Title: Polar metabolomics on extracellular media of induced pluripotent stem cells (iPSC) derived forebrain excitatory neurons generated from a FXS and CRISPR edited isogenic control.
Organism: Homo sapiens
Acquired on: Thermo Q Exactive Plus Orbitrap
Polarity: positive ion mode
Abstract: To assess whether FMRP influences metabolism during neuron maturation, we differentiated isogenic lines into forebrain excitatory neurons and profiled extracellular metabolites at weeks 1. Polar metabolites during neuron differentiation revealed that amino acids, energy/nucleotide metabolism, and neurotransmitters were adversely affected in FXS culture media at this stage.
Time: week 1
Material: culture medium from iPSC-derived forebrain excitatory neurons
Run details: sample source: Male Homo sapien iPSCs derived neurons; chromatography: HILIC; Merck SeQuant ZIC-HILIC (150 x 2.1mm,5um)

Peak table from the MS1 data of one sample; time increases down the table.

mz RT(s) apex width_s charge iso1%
234.149 684 2.0e4 15 - -
239.932 685 3.7e4 73 - -
203.184 685 3.4e4 67 - -
126.103 685 2.5e4 16 - -
184.133 685 2.5e4 44 - -
160.116 685 2.4e4 16 - -
365.105 687 2.2e4 9 - -
132.056 687 2.2e4 22 - -
189.160 688 5.7e4 17 - -
268.893 688 4.1e4 71 - -
275.091 688 3.1e4 74 - -
232.169 688 2.6e4 76 - -
103.055 688 2.0e4 31 - -
113.060 688 1.8e4 15 - -
124.041 690 1.5e5 70 - -
118.082 690 8.6e4 51 - -
216.066 690 3.8e4 48 - -
232.040 690 3.2e4 32 - -
146.060 690 2.6e4 15 - -
164.107 690 2.4e4 42 - -
250.093 690 2.4e4 9 - -
130.098 690 2.4e4 19 - -
236.073 690 2.3e4 29 - -
190.134 690 2.0e4 22 - -
170.081 691 3.8e4 85 - -
252.144 691 3.4e4 165 - -
142.098 691 2.3e4 17 - -
164.930 692 9.9e4 77 - -
194.940 692 2.7e4 23 - -
177.087 692 2.6e4 13 - -
291.068 692 2.4e4 44 - -
235.180 692 2.2e4 10 - -
70.066 694 2.6e5 108 - -
238.898 694 2.6e4 65 - -
213.123 694 2.5e4 76 - -
118.075 694 2.4e4 20 - -
120.056 694 2.3e4 22 - -
133.097 695 4.4e5 19 1 6
203.223 695 1.1e5 158 - -
118.083 695 8.2e4 44 - -
220.925 695 4.0e4 71 - -
167.090 695 2.3e4 12 - -
104.071 697 3.8e5 16 1 6
115.087 697 2.4e5 17 - -
171.138 697 3.4e4 70 - -
74.103 697 3.4e4 7 - -
212.986 697 2.8e4 28 - -
100.025 697 2.8e4 51 - -
177.061 697 2.6e4 16 - -
85.051 697 2.0e4 15 - -
170.129 697 1.7e4 16 - -
203.956 698 4.0e4 76 - -
353.207 698 3.8e4 131 - -
168.946 698 2.9e4 73 - -
582.273 698 2.7e4 54 - -
163.075 700 4.0e4 107 - -
290.034 700 2.2e4 13 - -
224.114 700 2.0e4 13 - -
148.087 701 2.0e4 28 - -
235.090 701 1.5e4 13 - -
71.069 703 3.1e4 29 - -
113.035 703 2.5e4 23 - -
140.997 703 2.4e4 51 - -
286.237 703 2.3e4 44 - -
121.084 703 2.2e4 13 - -
206.025 704 3.0e4 46 - -
179.118 704 2.1e4 15 - -
340.267 704 2.0e4 13 - -
144.928 705 6.2e4 76 - -
204.066 705 3.7e4 32 - -
135.077 705 3.0e4 60 - -
316.188 705 2.6e4 52 - -
186.149 705 2.5e4 57 - -
326.280 705 2.3e4 44 - -
393.297 705 1.7e4 10 - -
118.092 707 4.0e4 158 - -
167.082 707 2.8e4 20 - -
107.071 707 2.7e4 45 - -
147.065 707 2.4e4 100 - -
196.170 707 2.2e4 12 - -
373.321 708 2.4e4 22 - -
202.922 710 1.3e5 74 - -
171.959 710 4.4e4 83 - -
189.135 710 4.0e4 20 - -
300.645 710 3.8e4 182 - -
162.929 711 9.5e4 74 - -
278.248 711 2.0e4 12 - -
153.066 711 1.9e4 19 - -
198.124 711 1.7e4 10 - -
150.103 711 1.7e4 16 - -
212.087 713 3.2e4 22 - -
191.139 713 3.2e4 7 - -
173.129 713 3.2e4 106 - -
274.057 713 2.6e4 49 - -
142.052 714 3.3e4 55 - -
126.103 714 3.2e4 17 - -
154.948 714 2.6e4 41 - -
118.074 714 2.6e4 15 - -
242.175 714 2.2e4 25 - -
209.165 714 2.0e4 19 - -
